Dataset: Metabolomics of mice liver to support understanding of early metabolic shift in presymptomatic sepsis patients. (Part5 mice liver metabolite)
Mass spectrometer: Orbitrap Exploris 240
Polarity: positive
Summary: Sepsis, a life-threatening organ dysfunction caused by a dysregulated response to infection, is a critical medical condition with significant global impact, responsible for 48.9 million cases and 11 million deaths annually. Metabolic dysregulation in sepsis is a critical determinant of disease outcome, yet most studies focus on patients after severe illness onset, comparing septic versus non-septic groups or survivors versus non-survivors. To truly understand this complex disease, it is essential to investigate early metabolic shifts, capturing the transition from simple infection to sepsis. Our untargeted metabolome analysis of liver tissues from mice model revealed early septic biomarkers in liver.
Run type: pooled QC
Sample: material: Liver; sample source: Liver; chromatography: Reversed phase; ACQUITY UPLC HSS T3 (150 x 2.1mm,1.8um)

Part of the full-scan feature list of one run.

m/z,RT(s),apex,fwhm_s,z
786.463,418,2.3e5,3,-
614.796,418,2.2e5,3,-
828.018,418,2.1e5,5,-
790.091,418,1.4e5,6,-
180.102,419,8.7e5,3,-
536.338,419,7.4e5,3,-
415.292,419,5.9e5,4,-
639.848,419,5.7e5,3,-
933.523,419,4.9e5,3,-
771.156,419,4.1e5,3,-
374.229,419,1.9e5,5,-
317.125,419,1.8e5,5,-
759.421,419,1.7e5,11,-
842.437,419,1.4e5,4,-
311.143,419,8.4e5,3,-
401.262,419,8.0e5,3,-
350.208,419,7.3e5,3,-
346.234,419,6.9e5,3,-
497.790,419,5.0e5,3,2
435.241,419,4.9e5,3,-
197.117,419,3.5e5,3,-
237.110,419,2.4e5,3,-
828.933,419,2.4e5,3,-
437.273,419,2.0e5,3,-
215.128,419,2.0e5,3,-
632.082,419,1.5e5,3,2
320.207,420,1.3e6,3,-
763.096,420,1.2e6,3,-
901.747,420,1.2e6,3,-
708.803,420,1.1e6,3,-
708.874,420,1.1e6,3,-
902.200,420,1.1e6,3,-
826.603,420,1.0e6,3,-
763.787,420,1.0e6,3,-
709.018,420,9.9e5,3,-
763.710,420,9.6e5,3,-
823.796,420,9.5e5,3,3
827.268,420,9.2e5,3,-
618.888,420,9.1e5,3,2
366.237,420,8.9e5,3,-
709.089,420,8.6e5,3,-
708.732,420,8.5e5,3,2
708.660,420,7.8e5,3,2
902.292,420,7.5e5,3,-
828.765,420,6.9e5,3,-
828.684,420,6.8e5,3,-
902.383,420,6.4e5,3,-
901.657,420,6.0e5,3,-
767.474,420,5.8e5,3,-
828.601,420,5.2e5,3,-
831.262,420,4.4e5,3,-
767.394,420,4.2e5,4,-
704.655,420,4.0e5,3,-
902.473,420,4.0e5,3,-
763.863,420,3.9e5,3,-
557.283,420,3.9e5,4,2
704.406,420,3.8e5,3,-
764.941,420,3.7e5,3,-
828.518,420,3.4e5,3,-
213.160,420,3.4e5,3,-
764.864,420,3.4e5,3,-
767.319,420,3.3e5,3,-
767.628,420,2.5e5,3,-
807.484,420,2.5e5,3,-
710.375,420,1.7e5,3,-
766.398,420,1.7e5,3,-
281.196,420,1.5e5,4,-
423.275,421,7.7e5,3,-
772.456,421,7.0e5,3,-
765.094,421,6.3e5,3,-
417.250,421,5.8e5,3,-
299.110,421,5.8e5,3,-
765.171,421,5.6e5,3,-
765.016,421,5.2e5,3,-
831.425,421,4.7e5,4,-
618.167,421,4.2e5,2,-
831.345,421,4.0e5,4,3
826.516,421,3.6e5,4,-
772.206,421,3.5e5,3,2
197.078,421,3.4e5,3,-
769.394,421,3.0e5,3,-
831.174,421,2.7e5,3,2
803.147,421,2.4e5,3,-
767.240,421,1.9e5,5,-
788.931,421,1.5e5,3,-
627.551,421,1.4e6,3,-
783.434,421,1.3e6,3,1
626.949,421,1.1e6,3,1
227.212,421,7.2e5,3,-
627.751,421,6.5e5,3,-
390.740,421,5.6e5,3,-
789.181,421,4.4e5,3,-
522.792,421,4.1e5,4,3
522.625,421,3.0e5,3,3
752.747,421,2.5e5,5,-
789.426,421,2.3e5,6,-
195.099,421,2.1e5,3,-
753.405,421,2.1e5,3,-
675.378,421,2.1e5,3,-
525.128,422,5.2e5,3,-
